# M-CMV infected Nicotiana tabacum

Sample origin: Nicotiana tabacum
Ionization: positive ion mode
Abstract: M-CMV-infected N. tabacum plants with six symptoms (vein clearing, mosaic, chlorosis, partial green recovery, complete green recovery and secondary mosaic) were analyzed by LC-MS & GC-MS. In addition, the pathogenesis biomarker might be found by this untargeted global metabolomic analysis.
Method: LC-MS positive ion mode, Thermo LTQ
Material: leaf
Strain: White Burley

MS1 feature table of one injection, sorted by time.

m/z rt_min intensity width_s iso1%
443.2 1.75 4.0e4 3 24
258.2 1.75 3.0e4 3 -
243.3 1.75 2.6e4 2 -
383.3 1.75 2.2e4 2 23
485.5 1.75 1.6e4 2 -
324.1 1.75 1.3e4 10 -
789.6 1.75 1.1e4 2 49
400.4 1.75 1.0e4 3 -
281.2 1.75 3.4e4 2 -
392.2 1.75 2.1e4 2 25
397.5 1.75 1.3e4 3 -
259.2 1.75 1.0e4 7 -
287.1 1.76 2.8e4 6 -
453.5 1.76 1.1e4 4 -
209.2 1.77 5.6e4 2 -
282.1 1.77 4.3e4 3 24
262.1 1.77 2.0e4 2 -
188.1 1.77 2.0e4 3 -
160.2 1.77 1.5e4 14 -
361.2 1.77 1.1e4 4 -
265.2 1.77 9.9e3 4 -
128.1 1.78 2.5e4 2 -
114.1 1.78 2.4e4 2 -
275.3 1.78 2.0e4 3 -
303.5 1.78 1.4e4 10 -
184.1 1.78 3.5e4 3 -
237.1 1.79 4.2e4 4 -
391.2 1.79 2.3e4 21 -
318.1 1.79 1.8e4 2 -
236.3 1.79 1.3e4 4 -
461.2 1.81 4.7e4 1 28
307.2 1.81 1.7e4 3 -
242.2 1.82 5.7e4 2 -
190.1 1.82 3.0e4 2 -
319.0 1.82 1.9e4 2 32
492.2 1.82 1.9e4 1 47
335.4 1.82 1.6e4 2 -
497.6 1.82 1.2e4 2 31
145.1 1.83 2.2e4 92 -
286.2 1.83 2.0e4 4 -
